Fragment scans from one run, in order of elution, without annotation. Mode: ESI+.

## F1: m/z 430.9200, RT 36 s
mz,intensity
90.9768,100
158.9644,83
226.9520,70

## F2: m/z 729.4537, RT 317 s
mz,intensity
89.0420,74
124.9999,67
187.0190,100
543.4396,7

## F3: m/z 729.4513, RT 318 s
mz,intensity
89.0420,75
95.0854,4
124.9999,74
184.0739,5
187.0190,100
543.4414,6

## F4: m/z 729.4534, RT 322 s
mz,intensity
81.0700,4
89.0421,71
93.0698,3
95.0853,4
98.9844,3
124.9999,73
184.0731,5
187.0191,100
543.4391,5

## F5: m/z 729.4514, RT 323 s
mz,intensity
81.0700,5
89.0421,76
93.0701,4
95.0857,4
98.9843,4
125.0000,75
184.0733,5
187.0190,100
543.4401,6

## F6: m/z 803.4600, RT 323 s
mz,intensity
79.0545,3
81.0700,4
86.0968,5
89.0421,87
91.0544,4
119.0855,4
124.9998,86
138.9005,4
139.0159,5
184.0735,66
185.0768,4
187.0190,100
325.2333,4
349.2352,12
559.4349,65
575.2479,4
785.4462,11
788.3761,3

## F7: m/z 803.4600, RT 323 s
mz,intensity
79.0546,4
84.0097,3
86.0966,4
89.0421,91
91.0547,5
98.9845,5
125.0000,96
139.0153,5
184.0736,62
185.0766,4
187.0190,100
282.9782,4
336.8310,3
349.2354,5
447.3504,3
559.4340,74
575.2554,4
785.4460,6

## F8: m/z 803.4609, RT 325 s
mz,intensity
86.0966,5
89.0421,82
91.0539,4
98.9844,5
124.9999,72
139.0155,4
184.0733,70
185.0765,9
187.0190,100
349.2370,9
513.4830,3
514.6636,3
559.4346,73
575.2406,5
623.7565,3
785.4456,4

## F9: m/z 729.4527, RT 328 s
mz,intensity
81.0702,4
89.0421,78
93.0700,4
95.0858,4
125.0000,74
184.0733,4
187.0190,100
543.4399,6

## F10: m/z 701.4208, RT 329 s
mz,intensity
89.0420,84
91.0544,7
125.0000,80
184.0737,13
187.0190,100
285.2431,7
515.4102,7
529.3891,4

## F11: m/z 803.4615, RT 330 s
mz,intensity
79.0548,4
86.0966,8
89.0421,89
91.0542,3
93.0698,3
98.9846,3
124.9999,84
139.0157,9
184.0734,67
185.0768,11
187.0190,100
349.2350,6
559.4334,66
785.4464,11

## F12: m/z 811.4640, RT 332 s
mz,intensity
89.0421,18
95.0857,6
107.0858,4
109.1013,3
125.0001,17
128.9752,3
139.0153,16
184.0733,22
187.0193,18
190.0386,3
201.0343,6
249.0037,3
285.2425,11
311.2581,4
349.2361,3
351.2524,10
442.3082,4
585.4491,100

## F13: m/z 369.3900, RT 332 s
mz,intensity
324.3260,100

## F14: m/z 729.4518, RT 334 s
mz,intensity
81.0701,4
89.0420,73
93.0699,4
95.0857,4
98.9843,3
124.9999,74
184.0739,4
187.0190,100
543.4404,7

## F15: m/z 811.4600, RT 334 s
mz,intensity
79.0543,4
89.0421,29
95.0858,5
117.0699,4
119.0856,4
124.9999,19
131.0853,5
139.0153,24
184.0734,29
187.0190,22
201.0347,10
283.2057,5
285.2417,5
311.2564,6
349.2356,4
351.2515,13
585.4500,100
811.4522,21

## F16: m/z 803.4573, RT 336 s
mz,intensity
86.0967,12
89.0421,87
91.0542,5
98.9844,4
124.9999,84
139.0155,5
184.0734,73
185.0764,10
187.0189,100
349.2365,6
559.4340,39
785.4470,5

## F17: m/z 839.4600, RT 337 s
mz,intensity
89.0423,7
139.0159,9
184.0730,9
195.0031,33
201.0350,4
311.2581,4
415.2451,13
649.4475,7
667.4559,100
839.4659,20

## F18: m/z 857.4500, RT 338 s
mz,intensity
89.0419,19
124.9999,11
184.0737,18
187.0193,13
195.0039,4
347.2199,9
399.2499,14
631.4338,100
649.4457,4
685.4183,4

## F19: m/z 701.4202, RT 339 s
mz,intensity
89.0421,86
91.0542,7
95.0854,3
98.9843,4
105.0699,3
124.9999,77
184.0734,11
187.0191,100
285.2429,5
515.4111,7
669.5154,7

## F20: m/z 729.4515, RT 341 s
mz,intensity
81.0701,3
86.0966,6
89.0421,70
90.0457,7
91.0543,3
93.0700,3
95.0855,4
98.9843,3
124.9999,83
126.0034,5
184.0735,45
187.0190,100
188.0223,14
544.4456,6

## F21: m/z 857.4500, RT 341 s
mz,intensity
89.0421,13
125.0000,13
139.0158,8
184.0735,15
187.0188,11
195.0030,8
347.2194,7
399.2518,15
631.4340,100

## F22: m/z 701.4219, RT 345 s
mz,intensity
81.0701,3
89.0421,85
91.0545,7
98.9845,3
105.0703,3
125.0000,76
184.0737,14
187.0190,100
285.2416,5
515.4105,7
669.5135,16

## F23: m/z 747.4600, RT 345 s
mz,intensity
81.0699,3
86.0966,8
89.0421,100
124.9999,39
146.9819,5
184.0736,47
185.0766,7
187.0190,60
543.4424,5
561.4136,10

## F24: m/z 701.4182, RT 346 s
mz,intensity
89.0421,82
91.0545,5
95.0857,3
98.9843,4
105.0700,4
125.0000,79
184.0736,14
187.0190,100
285.2424,4
515.4097,8
669.5144,12

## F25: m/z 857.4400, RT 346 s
mz,intensity
86.0965,4
89.0420,23
125.0001,13
139.0161,8
184.0732,28
187.0192,17
195.0033,7
201.0348,4
347.2195,8
399.2512,12
631.4340,100

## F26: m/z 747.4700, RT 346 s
mz,intensity
86.0967,9
89.0421,100
95.0857,3
125.0000,42
146.9820,7
184.0736,58
185.0770,7
187.0191,63
543.4430,5
561.4119,9

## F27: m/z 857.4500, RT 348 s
mz,intensity
81.0702,3
89.0421,26
91.0379,3
125.0001,15
139.0156,9
184.0735,30
187.0189,15
195.0034,7
201.0348,3
325.2153,3
347.2188,4
399.2496,12
631.4351,100

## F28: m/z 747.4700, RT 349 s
mz,intensity
81.0702,4
86.0966,14
89.0421,100
95.0855,4
124.9999,54
146.9821,10
184.0735,93
185.0769,14
187.0190,69
543.4396,6
561.4107,6
564.4092,5
747.4725,3

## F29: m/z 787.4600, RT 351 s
mz,intensity
89.0422,20
125.0000,14
139.0155,13
160.9973,7
184.0737,12
187.0191,21
195.0033,6
201.0347,7
285.2426,5
325.2339,7
351.2508,11
551.2516,5
561.4493,100
577.2605,5
787.4656,13

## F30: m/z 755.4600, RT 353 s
mz,intensity
79.0544,4
81.0701,5
89.0421,73
91.0542,4
93.0699,3
95.0856,4
98.9844,4
125.0000,71
139.0156,7
184.0736,7
187.0191,100
569.4583,5

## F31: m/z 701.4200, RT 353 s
mz,intensity
89.0421,78
91.0544,6
98.9843,4
125.0000,74
184.0736,16
187.0191,100
285.2422,5
515.4100,7
669.5136,20

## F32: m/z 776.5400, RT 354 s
mz,intensity
86.0966,14
89.0421,5
124.9999,10
133.1012,4
184.0735,100
187.0190,3
285.2423,10

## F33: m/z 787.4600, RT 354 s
mz,intensity
79.0547,3
89.0421,29
95.0858,4
124.9999,22
139.0158,19
160.9983,3
184.0733,19
187.0190,31
195.0031,7
201.0351,4
325.2345,4
351.2508,9
561.4495,100
787.4512,9

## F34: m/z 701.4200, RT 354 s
mz,intensity
89.0421,74
91.0544,5
95.0858,3
98.9843,3
105.0700,4
125.0000,74
184.0735,20
185.0768,3
187.0191,100
285.2415,5
515.4078,7
669.5137,24

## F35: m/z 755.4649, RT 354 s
mz,intensity
81.0701,3
89.0421,76
93.0699,3
95.0857,4
125.0000,77
139.0156,4
184.0736,6
187.0191,100
311.2585,3
569.4574,6

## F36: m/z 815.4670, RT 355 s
mz,intensity
79.0546,3
81.0702,4
89.0422,11
91.0543,3
93.0701,3
95.0859,5
124.9999,8
139.0157,15
160.9977,100
184.0736,6
187.0196,7
201.0349,7
451.2206,3
615.4385,25
753.4464,17

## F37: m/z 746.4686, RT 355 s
mz,intensity
86.0966,20
89.0421,12
125.0001,14
146.9820,17
184.0736,100
187.0193,14
563.4099,13
687.4013,8
746.4640,5

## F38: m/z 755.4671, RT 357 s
mz,intensity
81.0701,4
89.0421,80
95.0856,3
98.9843,4
125.0000,82
184.0736,4
187.0191,100
311.2577,3
569.4565,6

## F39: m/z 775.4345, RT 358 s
mz,intensity
79.0545,3
89.0421,85
91.0543,7
98.9842,4
105.0700,4
124.9999,76
139.0156,3
184.0736,7
187.0190,100
589.4253,3

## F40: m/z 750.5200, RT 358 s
mz,intensity
86.0966,14
89.0422,5
125.0000,8
184.0736,100
750.5311,22

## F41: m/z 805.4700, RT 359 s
mz,intensity
86.0966,11
89.0421,75
95.0856,3
98.9843,6
125.0000,75
139.0155,6
184.0736,100
185.0769,14
187.0191,99
195.0031,32
615.4360,7

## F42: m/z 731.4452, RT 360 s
mz,intensity
86.0966,10
89.0421,32
90.0455,5
91.0379,11
125.0000,53
126.0035,3
184.0736,100
185.0774,12
187.0191,41
188.0220,6
189.0137,11
545.4529,3

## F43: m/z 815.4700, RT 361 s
mz,intensity
75.0781,4
76.1106,3
81.0702,5
89.0418,27
107.0852,5
124.9997,14
139.0153,27
159.1741,4
160.9977,100
184.0736,7
187.0186,19
189.7774,4
201.0354,7
615.4393,41
655.7322,4
712.8887,5
753.4451,16
789.2026,4

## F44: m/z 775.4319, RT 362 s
mz,intensity
79.0545,3
81.0701,3
86.0966,3
89.0421,93
91.0543,9
93.0700,3
95.0858,3
98.9844,5
105.0699,5
125.0000,87
131.0855,3
139.0157,7
184.0735,18
185.0769,3
187.0190,100
543.4412,3

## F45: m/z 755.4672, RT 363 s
mz,intensity
81.0701,3
89.0421,78
95.0856,3
98.9843,3
125.0000,76
184.0738,3
187.0191,100
311.2574,4
569.4576,6

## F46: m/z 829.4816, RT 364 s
mz,intensity
89.0421,84
98.9843,5
125.0000,86
184.0737,17
187.0190,100

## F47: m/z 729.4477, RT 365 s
mz,intensity
81.0700,5
89.0421,74
93.0700,3
125.0000,72
184.0739,11
185.0770,3
187.0191,100
543.4419,7

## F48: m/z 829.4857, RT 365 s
mz,intensity
89.0421,85
125.0000,78
184.0739,15
187.0191,100

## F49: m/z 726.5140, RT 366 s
mz,intensity
86.0967,12
89.0422,4
125.0000,11
184.0736,100
187.0191,5

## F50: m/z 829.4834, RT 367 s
mz,intensity
89.0421,88
125.0001,77
184.0736,18
187.0192,100

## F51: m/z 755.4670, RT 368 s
mz,intensity
89.0421,78
98.9842,4
125.0000,69
184.0737,5
187.0191,100
311.2572,4
569.4553,6

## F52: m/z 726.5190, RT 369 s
mz,intensity
86.0966,12
89.0422,6
125.0000,12
184.0735,100
187.0190,8

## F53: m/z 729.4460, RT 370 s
mz,intensity
89.0421,70
124.9999,63
184.0737,14
187.0191,100
543.4409,7

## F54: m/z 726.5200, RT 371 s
mz,intensity
86.0967,13
89.0421,11
125.0001,17
184.0736,100
187.0192,10

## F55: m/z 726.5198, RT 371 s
mz,intensity
86.0967,14
89.0421,8
125.0000,16
184.0736,100
187.0191,10

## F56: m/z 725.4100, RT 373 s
mz,intensity
81.0703,5
89.0421,68
125.0000,67
184.0736,36
185.0774,5
187.0192,100
539.4095,6

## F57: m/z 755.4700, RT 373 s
mz,intensity
89.0421,75
98.9844,4
125.0000,77
184.0737,5
187.0191,100
311.2586,4
569.4567,6

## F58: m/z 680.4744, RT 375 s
mz,intensity
327.0775,15
383.1421,34
439.2035,56
495.2673,100
551.3298,59
607.3922,73
663.4525,44

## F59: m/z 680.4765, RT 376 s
mz,intensity
327.0779,12
383.1414,34
439.2039,53
495.2664,100
551.3294,55
607.3928,62
663.4551,38

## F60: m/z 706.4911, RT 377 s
mz,intensity
327.0793,15
383.1428,31
439.2036,56
495.2659,100
551.3290,55
607.3922,67
663.4536,44

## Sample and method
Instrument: Q-Exactive
Sample: run type: blank
Dataset: Pseudonitzschia Metabolomes
Keywords: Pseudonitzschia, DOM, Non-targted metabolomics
